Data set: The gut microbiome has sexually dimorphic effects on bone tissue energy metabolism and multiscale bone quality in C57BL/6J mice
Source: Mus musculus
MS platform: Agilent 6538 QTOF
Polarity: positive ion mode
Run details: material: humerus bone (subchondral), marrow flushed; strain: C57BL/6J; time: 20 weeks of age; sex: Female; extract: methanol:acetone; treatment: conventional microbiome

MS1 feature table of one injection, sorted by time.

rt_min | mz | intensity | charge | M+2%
11.97 | 116.928 | 1.4e3 | - | -
11.97 | 124.160 | 1.2e3 | - | -
11.99 | 243.936 | 1.6e3 | - | -
11.99 | 240.839 | 1.1e3 | - | -
11.99 | 122.911 | 9.2e2 | - | -
12.02 | 108.961 | 3.0e3 | - | -
12.02 | 113.939 | 1.7e3 | - | -
12.02 | 124.175 | 8.7e2 | - | -
12.04 | 120.968 | 3.5e3 | - | -
12.04 | 121.964 | 1.0e3 | - | -
12.06 | 133.928 | 1.5e3 | - | -
12.09 | 139.100 | 1.3e3 | - | -
12.09 | 123.154 | 1.2e3 | - | -
12.09 | 104.104 | 1.1e3 | - | -
12.11 | 120.078 | 1.8e3 | - | -
12.13 | 231.905 | 2.2e3 | - | -
12.13 | 215.083 | 1.2e3 | - | -
12.18 | 140.919 | 1.5e3 | - | -
12.18 | 295.188 | 1.3e3 | - | -
12.18 | 226.173 | 1.2e3 | - | -
12.18 | 157.886 | 1.2e3 | - | -
12.18 | 245.127 | 1.2e3 | - | -
12.18 | 118.964 | 9.6e2 | - | -
12.20 | 108.077 | 4.2e3 | - | -
12.20 | 193.923 | 2.5e3 | - | -
12.20 | 204.884 | 1.3e3 | - | -
12.22 | 116.928 | 1.0e3 | - | -
12.22 | 239.234 | 1.0e3 | - | -
12.22 | 425.210 | 9.8e2 | - | -
12.24 | 114.914 | 1.9e3 | - | -
12.24 | 241.882 | 1.2e3 | - | -
12.24 | 121.086 | 1.2e3 | - | -
12.24 | 128.960 | 9.1e2 | - | -
12.29 | 141.957 | 2.5e3 | - | -
12.29 | 200.852 | 1.2e3 | - | -
12.31 | 161.977 | 1.6e3 | - | -
12.33 | 130.155 | 2.2e3 | - | -
12.36 | 141.953 | 3.1e3 | - | -
12.36 | 215.083 | 1.4e3 | - | -
12.36 | 289.155 | 1.3e3 | - | -
12.36 | 158.972 | 1.2e3 | - | -
12.38 | 245.133 | 1.8e3 | - | -
12.38 | 139.002 | 9.1e2 | - | -
12.38 | 116.947 | 8.0e2 | - | -
12.38 | 278.886 | 7.8e2 | - | -
12.40 | 139.104 | 2.1e3 | - | -
12.40 | 198.121 | 1.0e3 | - | -
12.43 | 193.928 | 2.2e3 | - | -
12.43 | 111.940 | 2.1e3 | - | -
12.45 | 105.940 | 1.8e3 | - | -
12.45 | 1221.990 | 1.3e3 | - | -
12.45 | 102.940 | 1.3e3 | - | -
12.45 | 381.291 | 9.3e2 | - | -
12.47 | 111.943 | 3.0e3 | - | -
12.47 | 110.067 | 1.7e3 | - | -
12.47 | 204.889 | 1.5e3 | - | -
12.49 | 108.957 | 3.7e3 | - | -
12.49 | 220.927 | 1.4e3 | - | -
12.49 | 1243.958 | 1.1e3 | - | -
12.52 | 102.127 | 1.3e3 | - | -
12.52 | 116.928 | 1.2e3 | - | -
12.52 | 297.164 | 1.0e3 | - | -
12.54 | 237.869 | 1.4e3 | - | -
12.58 | 114.918 | 1.7e3 | - | -
12.58 | 262.918 | 1.2e3 | - | -
12.61 | 246.857 | 8.0e2 | - | -
12.63 | 126.997 | 1.2e3 | - | -
12.63 | 149.914 | 8.8e2 | - | -
12.65 | 132.899 | 1.1e3 | - | -
12.65 | 178.884 | 1.0e3 | - | -
12.68 | 120.968 | 3.8e3 | - | -
12.68 | 123.054 | 1.5e3 | - | -
12.68 | 220.932 | 1.2e3 | - | -
12.68 | 289.119 | 9.2e2 | - | -
12.70 | 166.128 | 1.4e3 | - | -
12.72 | 113.935 | 2.0e3 | - | -
12.72 | 100.928 | 1.9e3 | - | -
12.72 | 220.927 | 1.5e3 | - | -
12.72 | 114.914 | 1.5e3 | - | -
12.72 | 114.088 | 1.3e3 | - | -
12.74 | 217.097 | 3.8e3 | - | -
12.74 | 305.154 | 1.8e3 | - | -
12.74 | 102.127 | 1.3e3 | - | -
12.77 | 381.291 | 1.1e3 | - | -
12.77 | 134.940 | 1.1e3 | - | -
12.77 | 124.160 | 8.6e2 | - | -
12.79 | 174.148 | 2.8e3 | - | -
12.79 | 259.108 | 1.2e3 | - | -
12.79 | 226.152 | 1.0e3 | - | -
12.81 | 134.887 | 3.0e3 | - | -
12.81 | 243.888 | 1.2e3 | - | -
12.81 | 297.164 | 1.1e3 | - | -
12.81 | 267.119 | 7.5e2 | - | -
12.83 | 245.133 | 1.2e3 | - | -
12.83 | 100.074 | 9.4e2 | - | -
12.86 | 172.089 | 1.2e3 | - | -
12.88 | 158.959 | 1.4e3 | - | -
12.90 | 128.956 | 1.1e3 | - | -
12.93 | 120.964 | 3.9e3 | - | -
12.93 | 108.961 | 3.6e3 | - | -
12.93 | 126.957 | 2.2e3 | - | -
12.93 | 301.134 | 2.0e3 | - | -
12.93 | 116.928 | 1.5e3 | - | -
12.93 | 109.987 | 1.4e3 | - | -
12.93 | 123.007 | 1.3e3 | - | -
12.93 | 172.861 | 1.0e3 | - | -
12.93 | 267.113 | 8.3e2 | - | -
12.95 | 193.928 | 2.3e3 | - | -
12.95 | 162.912 | 1.6e3 | - | -
12.95 | 220.932 | 1.4e3 | - | -
12.95 | 110.056 | 1.4e3 | - | -
12.95 | 239.234 | 1.2e3 | - | -
12.97 | 100.928 | 1.6e3 | - | -
12.97 | 213.886 | 1.4e3 | - | -
12.97 | 181.981 | 1.1e3 | - | -
12.99 | 217.103 | 4.8e3 | - | -
12.99 | 161.977 | 1.3e3 | - | -
13.02 | 137.102 | 2.9e3 | - | -
13.02 | 193.904 | 1.2e3 | - | -
13.04 | 285.276 | 2.5e3 | - | -
13.04 | 289.155 | 1.4e3 | - | -
13.04 | 177.955 | 1.4e3 | - | -
13.04 | 132.099 | 1.3e3 | - | -
13.04 | 110.974 | 1.2e3 | - | -
13.06 | 111.940 | 2.3e3 | - | -
13.11 | 245.127 | 1.1e3 | - | -
13.11 | 125.960 | 1.1e3 | - | -
13.11 | 295.188 | 9.8e2 | - | -
13.17 | 305.154 | 1.5e3 | - | -
13.17 | 328.866 | 1.1e3 | - | -
13.17 | 226.896 | 1.1e3 | - | -
13.17 | 126.997 | 1.1e3 | - | -
13.22 | 102.127 | 1.5e3 | - | -
13.22 | 262.918 | 1.3e3 | - | -
13.22 | 113.935 | 1.2e3 | - | -
13.22 | 234.902 | 9.3e2 | - | -
13.22 | 144.990 | 7.2e2 | - | -
13.24 | 245.095 | 1.9e3 | - | -
13.24 | 139.104 | 1.4e3 | - | -
13.24 | 147.028 | 1.3e3 | - | -
13.24 | 256.902 | 1.1e3 | - | -
13.24 | 1521.951 | 9.6e2 | - | -
13.27 | 126.957 | 2.5e3 | - | -
13.27 | 166.128 | 2.1e3 | - | -
13.27 | 198.909 | 1.1e3 | - | -
13.27 | 172.089 | 9.9e2 | - | -
13.29 | 288.918 | 1.5e3 | - | -
13.29 | 241.877 | 1.2e3 | - | -
13.31 | 192.937 | 1.7e3 | - | -
13.31 | 116.928 | 1.0e3 | - | -
13.33 | 214.910 | 2.7e3 | - | -
13.33 | 148.105 | 1.4e3 | - | -
13.33 | 243.882 | 1.1e3 | - | -
13.36 | 136.996 | 1.6e3 | - | -
13.36 | 130.155 | 1.4e3 | - | -
13.36 | 381.291 | 1.0e3 | - | -
13.38 | 137.962 | 3.0e3 | - | -
13.38 | 150.123 | 2.4e3 | - | -
13.38 | 132.899 | 1.1e3 | - | -
13.40 | 126.961 | 2.1e3 | - | -
13.40 | 121.086 | 1.0e3 | - | -
13.40 | 201.883 | 1.0e3 | - | -
13.40 | 215.083 | 9.6e2 | - | -
13.42 | 244.915 | 1.7e3 | - | -
13.42 | 102.940 | 1.5e3 | - | -
13.42 | 239.234 | 1.3e3 | - | -
13.42 | 113.939 | 1.2e3 | - | -
13.42 | 204.884 | 1.1e3 | - | -
13.42 | 243.936 | 1.1e3 | - | -
13.45 | 120.968 | 3.4e3 | - | -
13.45 | 108.961 | 3.3e3 | - | -
13.45 | 295.188 | 9.1e2 | - | -
13.47 | 193.928 | 2.2e3 | - | -
13.47 | 124.012 | 1.3e3 | - | -
13.47 | 259.108 | 1.0e3 | - | -
13.47 | 123.154 | 8.5e2 | - | -
13.49 | 162.903 | 1.5e3 | - | -
13.49 | 301.140 | 1.4e3 | - | -
13.49 | 297.164 | 1.4e3 | - | -
13.52 | 134.891 | 2.7e3 | - | -
13.52 | 213.881 | 1.3e3 | - | -
13.52 | 116.947 | 8.1e2 | - | -
13.54 | 285.276 | 2.3e3 | - | -
13.54 | 162.916 | 1.3e3 | - | -
13.54 | 116.973 | 9.7e2 | - | -
13.54 | 140.915 | 8.3e2 | - | -
13.56 | 217.097 | 4.4e3 | - | -
13.56 | 139.104 | 1.2e3 | - | -
13.58 | 128.960 | 1.1e3 | - | -
13.61 | 198.121 | 1.1e3 | - | -
13.61 | 124.036 | 9.1e2 | - | -
13.63 | 143.991 | 2.3e3 | - | -
13.63 | 193.923 | 2.2e3 | - | -
13.63 | 110.941 | 2.0e3 | - | -
13.63 | 241.882 | 1.2e3 | - | -
13.63 | 158.946 | 1.2e3 | - | -
13.65 | 204.889 | 1.5e3 | - | -
13.65 | 240.953 | 9.2e2 | - | -
13.65 | 289.119 | 8.9e2 | - | -
13.67 | 141.957 | 3.1e3 | - | -
